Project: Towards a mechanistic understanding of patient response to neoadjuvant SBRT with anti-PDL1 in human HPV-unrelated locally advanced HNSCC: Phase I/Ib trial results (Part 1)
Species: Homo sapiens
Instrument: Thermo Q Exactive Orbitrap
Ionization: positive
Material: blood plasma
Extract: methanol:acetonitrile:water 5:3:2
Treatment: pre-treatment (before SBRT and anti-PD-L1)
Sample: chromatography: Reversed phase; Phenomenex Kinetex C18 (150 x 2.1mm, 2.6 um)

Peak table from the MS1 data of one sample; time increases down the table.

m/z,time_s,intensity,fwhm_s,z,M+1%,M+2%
253.216,21,2.6e4,23,-,-,-
125.003,21,2.5e4,5,-,-,-
118.065,21,2.5e4,16,-,-,-
212.092,21,2.4e4,15,-,-,-
164.920,21,2.4e4,11,-,-,-
146.030,21,2.1e4,7,-,-,-
142.939,22,2.2e4,8,-,-,-
167.143,23,2.0e4,2,-,-,-
150.055,24,2.6e4,8,-,-,-
90.977,25,3.2e4,6,-,-,-
130.077,25,3.0e4,8,-,-,-
305.179,25,2.8e4,2,-,-,-
171.076,25,2.7e4,13,-,-,-
129.102,25,2.7e4,4,-,-,-
146.060,25,2.6e4,8,-,-,-
210.112,25,2.4e4,4,-,-,-
266.139,25,2.3e4,7,-,-,-
181.988,25,2.2e4,3,-,-,-
130.017,25,2.2e4,3,-,-,-
186.112,26,2.5e4,11,-,-,-
148.097,26,2.2e4,21,-,-,-
76.077,26,2.3e4,8,-,-,-
189.959,26,3.2e4,29,-,-,-
225.185,26,2.9e4,24,-,-,-
106.050,26,2.7e4,7,-,-,-
156.984,26,2.6e4,3,-,-,-
179.092,26,2.5e4,5,-,-,-
263.149,26,2.5e4,9,-,-,-
119.086,26,2.4e4,13,-,-,-
730.244,26,2.3e4,5,-,-,-
129.979,26,2.3e4,3,-,-,-
169.035,26,2.2e4,6,-,-,-
168.055,26,2.2e4,7,-,-,-
116.972,26,2.1e4,3,-,-,-
151.087,27,2.6e4,6,-,-,-
182.058,27,2.5e4,7,-,-,-
120.066,27,2.4e4,5,-,-,-
69.071,27,2.2e4,12,-,-,-
183.065,27,2.1e4,5,-,-,-
115.070,27,2.1e4,2,-,-,-
129.055,27,1.5e5,11,-,-,-
406.138,27,4.2e4,8,-,-,-
99.014,27,2.8e4,6,-,-,-
211.133,27,2.7e4,5,-,-,-
130.159,27,2.4e4,10,-,-,-
112.067,27,2.2e4,9,-,-,-
88.113,28,2.9e4,6,-,-,-
436.166,29,2.7e4,4,-,-,-
121.040,30,2.7e4,11,-,-,-
242.982,30,2.3e4,4,-,-,-
174.128,30,2.5e4,7,-,-,-
141.102,30,2.5e4,9,-,-,-
197.117,30,2.3e4,5,-,-,-
215.164,30,2.2e4,4,-,-,-
118.032,30,2.0e4,4,-,-,-
116.043,30,2.0e4,2,-,-,-
204.967,31,2.2e4,2,-,-,-
269.107,31,2.0e4,4,-,-,-
237.221,32,2.9e4,27,-,-,-
129.054,32,1.3e5,5,-,-,-
174.991,32,2.2e5,3,-,-,-
156.984,32,2.0e5,3,-,-,-
193.002,32,1.7e5,3,-,-,-
74.032,32,1.6e5,2,-,-,-
133.968,32,9.2e4,2,-,-,-
115.958,32,8.1e4,2,-,-,-
158.981,32,6.7e4,1,-,-,-
115.029,33,2.3e5,4,-,-,-
276.954,33,1.2e5,3,-,-,-
193.028,33,6.9e4,2,-,-,-
107.040,33,1.6e5,2,-,-,-
170.012,33,1.5e5,3,-,-,-
107.031,33,1.1e5,3,-,-,-
145.497,33,7.4e4,2,-,-,-
166.010,33,6.0e4,2,-,-,-
216.018,33,2.5e5,3,-,-,-
302.003,33,2.4e5,3,-,-,-
143.004,33,2.0e5,2,-,-,-
177.024,33,1.9e5,2,-,-,-
170.046,33,1.5e5,2,-,-,-
172.045,33,1.4e5,2,-,-,-
177.007,33,1.4e5,2,-,-,-
136.001,33,1.0e5,2,-,-,-
161.014,33,8.5e4,2,-,-,-
182.033,34,2.6e5,2,-,-,-
159.017,34,2.6e5,2,-,-,-
195.061,34,2.6e5,2,-,-,-
270.964,34,1.2e5,2,-,-,-
169.529,34,1.2e5,2,-,-,-
159.014,34,1.2e5,2,-,-,-
92.043,34,1.1e5,1,-,-,-
118.548,34,1.1e5,2,-,-,-
160.524,34,3.0e5,2,-,-,-
171.043,34,2.8e5,2,-,-,-
286.025,34,2.4e5,2,-,-,-
170.041,34,2.2e5,2,-,-,-
283.993,34,2.1e5,2,-,-,-
84.038,34,2.1e5,3,-,-,-
149.016,34,2.0e5,2,-,-,-
165.051,34,1.9e5,2,-,-,-
310.953,34,1.5e5,1,-,-,-
197.041,34,1.5e5,2,-,-,-
247.948,34,1.5e5,2,-,-,-
325.019,34,1.0e5,2,-,-,-
161.029,34,9.7e4,2,-,-,-
245.915,34,8.1e4,2,-,-,-
103.548,34,7.3e4,2,-,-,-
278.987,34,7.3e4,2,-,-,-
249.945,34,6.0e4,2,-,-,-
318.937,34,2.3e5,1,-,-,-
147.516,34,2.2e5,2,-,-,-
68.983,34,2.1e5,2,-,-,-
101.053,34,2.1e5,1,-,-,-
80.035,34,1.9e5,3,-,-,-
96.535,34,1.8e5,2,-,-,-
218.984,34,1.8e5,2,-,-,-
177.996,34,1.7e5,2,-,-,-
353.946,34,1.4e5,2,-,-,-
65.012,34,1.4e5,2,-,-,-
140.011,34,1.3e5,2,-,-,-
268.961,34,1.3e5,4,-,-,-
89.546,34,1.1e5,2,-,-,-
225.987,34,9.0e4,2,-,-,-
411.093,35,2.6e5,4,-,-,-
346.908,35,2.3e5,1,-,-,-
274.942,35,2.0e5,2,-,-,-
211.039,35,2.0e5,3,-,-,-
186.018,35,1.9e5,4,-,-,-
238.000,35,1.9e5,2,-,-,-
196.973,35,1.6e5,2,-,-,-
328.898,35,1.5e5,1,-,-,-
70.512,35,1.5e5,1,-,-,-
158.012,35,1.4e5,2,-,-,-
410.951,35,1.4e5,2,-,-,-
258.944,35,1.1e5,3,-,-,-
427.067,35,2.9e5,3,-,-,-
559.131,35,2.8e5,5,-,-,-
213.018,35,2.8e5,2,-,-,-
485.112,35,2.7e5,4,-,-,-
106.024,35,2.7e5,2,-,-,-
284.938,35,2.7e5,2,-,-,-
501.086,35,2.7e5,4,-,-,-
113.529,35,2.6e5,2,-,-,-
134.012,35,2.6e5,2,-,-,-
81.018,35,2.5e5,2,-,-,-
126.537,35,2.5e5,4,-,-,-
80.017,35,2.5e5,2,-,-,-
396.885,35,2.5e5,1,-,-,-
143.011,35,2.3e5,3,-,-,-
157.028,35,2.2e5,1,-,-,-
231.065,35,2.2e5,2,-,-,-
79.517,35,2.2e5,2,-,-,-
326.931,35,1.8e5,2,-,-,-
190.002,35,1.8e5,2,-,-,-
560.131,35,1.8e5,4,1,50,-
106.992,35,1.8e5,1,-,-,-
307.019,35,1.7e5,1,-,-,-
74.976,35,1.6e5,2,-,-,-
103.521,35,1.6e5,2,-,-,-
148.976,35,1.5e5,1,-,-,-
353.048,35,1.5e5,4,-,-,-
181.028,35,1.5e5,1,-,-,-
157.084,35,1.5e5,2,-,-,-
437.912,35,1.5e5,2,-,-,-
394.918,35,1.4e5,1,-,-,-
336.912,35,1.4e5,2,-,-,-
124.544,35,1.4e5,3,-,-,-
126.983,35,1.3e5,2,-,-,-
103.532,35,1.2e5,2,-,-,-
88.529,35,1.0e5,2,-,-,-
332.948,35,2.9e5,2,-,-,-
570.828,35,2.9e5,1,-,-,-
476.906,35,2.8e5,3,-,-,-
649.123,35,2.5e5,4,1,51,33
306.894,35,2.0e5,1,-,-,-
674.850,35,1.9e5,1,-,-,-
606.864,35,1.8e5,1,-,-,-
224.927,35,1.8e5,2,-,-,-
101.004,35,1.3e5,3,-,-,-
456.844,36,2.0e5,2,-,-,-
680.868,36,1.7e5,2,-,-,-
97.029,36,1.5e5,2,-,-,-
916.781,36,3.0e5,1,-,-,-
612.881,36,2.4e5,1,-,-,-
544.894,36,2.3e5,2,-,-,-
968.794,36,2.2e5,1,-,-,-
337.074,36,2.2e5,4,-,-,-
741.834,36,2.1e5,2,-,-,-
673.847,36,2.1e5,1,-,-,-
749.821,36,2.0e5,1,-,-,-
577.102,36,1.4e5,4,-,-,-
660.807,36,1.2e5,1,-,-,-
189.052,36,1.1e5,3,-,-,-
783.815,36,2.5e5,1,-,-,-
301.141,36,2.3e5,4,-,-,-
474.940,36,2.3e5,2,-,-,-
161.128,36,2.2e5,4,-,-,-
309.130,36,2.2e5,8,-,-,-
817.808,36,2.1e5,2,-,-,-
633.149,36,2.0e5,4,-,-,-
